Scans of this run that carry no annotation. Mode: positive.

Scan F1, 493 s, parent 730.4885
```
74.0970;100
147.1856;15
183.1622;94
185.1593;18
216.9557;5
292.2278;5
```

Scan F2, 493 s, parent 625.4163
```
74.0970;100
147.1850;8
183.1623;23
185.1592;30
221.8780;5
221.9013;6
```

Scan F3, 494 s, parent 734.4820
```
74.0971;100
147.1856;13
183.1623;49
185.1594;45
219.7869;5
294.2254;4
```

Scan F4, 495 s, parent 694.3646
```
57.0706;14
74.0970;100
178.0728;6
199.9284;7
222.9693;11
393.7850;7
```

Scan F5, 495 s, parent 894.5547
```
74.0970;85
147.1856;15
183.1624;100
185.1593;31
223.8254;6
292.2271;8
294.2264;5
401.2941;18
403.2918;20
405.2881;4
```

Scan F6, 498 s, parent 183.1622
```
57.0705;10
72.9377;8
74.0970;100
113.9640;21
131.9741;10
155.9743;5
159.9685;6
```

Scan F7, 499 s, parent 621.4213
```
74.0970;100
147.1856;9
183.1623;49
185.1592;12
621.4184;56
```

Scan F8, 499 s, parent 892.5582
```
74.0970;66
147.1862;15
183.1622;100
185.1593;12
218.9847;15
292.2268;11
401.2935;27
403.2891;11
```

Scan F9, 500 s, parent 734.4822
```
74.0970;100
147.1858;14
183.1624;53
185.1593;45
219.0816;5
294.2251;4
```

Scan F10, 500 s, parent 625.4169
```
74.0970;100
147.1854;7
183.1627;21
185.1593;30
218.2157;14
```

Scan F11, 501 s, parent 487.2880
```
74.0971;36
75.1008;4
85.0769;4
123.0833;4
159.1160;5
223.2197;6
265.7738;5
303.3375;7
470.0490;5
487.2888;100
```

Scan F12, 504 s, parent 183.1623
```
57.0706;9
72.9377;10
74.0970;100
95.0857;5
113.9641;18
131.9744;10
159.9693;6
```

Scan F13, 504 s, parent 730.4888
```
74.0970;100
147.1856;13
183.1622;84
185.1592;17
292.2288;5
```

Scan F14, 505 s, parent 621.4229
```
74.0970;100
147.1858;10
183.1622;50
185.1592;12
621.4183;7
```

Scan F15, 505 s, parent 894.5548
```
74.0970;83
147.1857;16
183.1624;100
185.1595;37
222.1361;7
292.2281;5
401.2944;14
403.2913;19
405.2872;8
```

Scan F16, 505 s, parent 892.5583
```
74.0970;70
147.1859;16
183.1622;100
185.1589;10
292.2267;6
401.2939;30
403.2902;12
```

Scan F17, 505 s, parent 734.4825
```
74.0970;100
147.1855;11
183.1624;50
185.1593;46
216.9330;7
216.9596;9
```

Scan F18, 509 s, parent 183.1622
```
57.0707;9
72.9378;9
74.0970;100
95.0859;4
113.9641;20
131.9745;10
159.9687;8
```

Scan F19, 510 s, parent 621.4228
```
74.0970;100
147.1855;10
183.1623;50
185.1593;12
621.4185;5
```

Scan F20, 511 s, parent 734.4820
```
74.0970;100
147.1857;14
183.1622;49
185.1592;46
303.3351;5
```

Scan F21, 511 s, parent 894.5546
```
74.0970;83
147.1854;18
183.1623;100
185.1593;30
219.1119;12
292.2264;7
401.2935;13
403.2906;23
```

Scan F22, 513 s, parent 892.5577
```
74.0970;79
147.1854;16
183.1621;100
185.1594;16
220.9719;9
292.2276;11
401.2935;24
403.2912;13
```

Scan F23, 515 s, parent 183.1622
```
57.0706;9
72.9376;10
74.0971;100
90.9484;4
113.9640;25
131.9742;12
141.9590;4
155.9749;5
159.9691;7
```

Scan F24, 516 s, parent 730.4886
```
74.0970;100
147.1857;15
183.1623;86
185.1593;17
216.9553;6
292.2278;5
```

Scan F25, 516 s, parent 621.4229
```
74.0971;100
147.1856;10
183.1623;51
185.1595;11
```

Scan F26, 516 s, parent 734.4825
```
74.0970;100
147.1856;13
183.1623;47
185.1593;42
303.3304;4
```

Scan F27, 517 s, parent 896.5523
```
74.0971;100
147.1847;21
183.1621;95
184.1659;8
185.1591;64
225.1708;6
248.0374;4
294.2237;8
403.2925;30
405.2893;12
473.4562;5
548.9093;5
625.8409;6
765.6788;6
820.2468;5
```

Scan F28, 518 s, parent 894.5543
```
74.0970;76
147.1852;17
183.1623;100
185.1591;34
292.2278;8
294.2240;8
401.2926;22
403.2923;24
405.2868;6
```

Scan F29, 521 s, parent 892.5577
```
74.0970;69
147.1854;17
183.1622;100
185.1591;14
292.2265;9
401.2946;18
403.2917;13
```

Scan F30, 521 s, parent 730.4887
```
74.0970;100
147.1856;14
183.1622;89
185.1592;19
216.9613;5
292.2273;5
```

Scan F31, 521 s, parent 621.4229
```
74.0970;100
147.1856;12
183.1623;56
185.1595;14
```

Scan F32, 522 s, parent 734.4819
```
74.0970;100
147.1852;13
183.1622;49
185.1592;49
216.9270;5
216.9535;9
294.2253;4
303.3328;4
```

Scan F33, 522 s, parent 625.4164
```
74.0970;100
147.1855;8
183.1620;26
185.1595;35
```

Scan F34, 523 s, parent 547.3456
```
67.0378;4
74.0969;29
188.2176;4
219.7971;19
547.3467;100
```

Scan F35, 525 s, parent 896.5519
```
74.0971;95
147.1855;14
160.1021;5
183.1623;100
185.1593;57
292.2282;8
294.2249;7
334.8688;5
401.2961;5
403.2904;23
405.2872;15
405.3577;5
602.4570;6
```

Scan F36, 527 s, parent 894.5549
```
74.0970;85
147.1856;17
183.1622;100
185.1590;34
220.0793;7
220.1043;8
292.2280;7
294.2235;6
401.2921;13
403.2918;23
```

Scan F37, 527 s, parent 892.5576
```
74.0970;74
147.1861;15
183.1623;100
185.1594;13
292.2279;6
401.2934;29
403.2915;15
```

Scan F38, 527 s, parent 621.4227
```
74.0970;100
147.1856;11
183.1623;50
185.1593;13
```

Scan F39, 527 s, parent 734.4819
```
74.0971;100
147.1855;12
183.1624;49
185.1593;45
294.2252;4
```

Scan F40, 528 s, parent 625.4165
```
74.0970;100
75.1001;5
147.1855;8
183.1622;24
185.1597;33
```

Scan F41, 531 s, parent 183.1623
```
57.0706;13
72.9378;11
74.0970;100
81.0702;4
113.9639;28
131.9745;11
141.9585;5
155.9748;6
159.9691;6
```

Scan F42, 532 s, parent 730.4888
```
74.0970;100
147.1856;13
183.1622;84
185.1593;15
```

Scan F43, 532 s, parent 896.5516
```
74.0970;100
114.9738;4
147.1856;19
183.1624;99
184.1656;6
185.1591;52
294.2224;9
338.6639;4
401.2927;10
403.2904;17
405.2892;14
422.4431;5
```

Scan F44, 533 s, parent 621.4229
```
74.0971;100
147.1856;11
183.1624;53
185.1595;12
```

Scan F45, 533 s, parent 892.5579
```
74.0970;71
147.1859;14
183.1623;100
185.1588;14
292.2270;8
303.3256;5
401.2929;23
403.2880;15
```

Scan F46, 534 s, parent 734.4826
```
74.0970;100
147.1856;13
183.1624;49
185.1593;50
```

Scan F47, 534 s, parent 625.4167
```
74.0970;100
147.1856;9
183.1620;23
185.1591;29
```

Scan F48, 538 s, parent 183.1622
```
57.0706;9
72.9378;11
74.0970;100
90.9482;5
113.9641;23
131.9745;11
141.9586;4
155.9751;4
159.9697;6
```

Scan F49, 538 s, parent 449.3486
```
57.0706;13
74.0970;100
293.1859;5
302.1859;7
376.2593;94
```

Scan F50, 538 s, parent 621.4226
```
74.0970;100
147.1855;10
183.1622;51
185.1592;14
```

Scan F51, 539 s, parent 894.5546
```
74.0970;76
147.1852;14
183.1622;100
185.1593;30
292.2269;6
294.2243;6
401.2935;18
403.2912;24
```

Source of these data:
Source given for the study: environmental samples
Instrument: Q Exactive
Method: LC-MS/MS positive mode, Q Exactive
Material: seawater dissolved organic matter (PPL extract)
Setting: CTD cast seawater
Project: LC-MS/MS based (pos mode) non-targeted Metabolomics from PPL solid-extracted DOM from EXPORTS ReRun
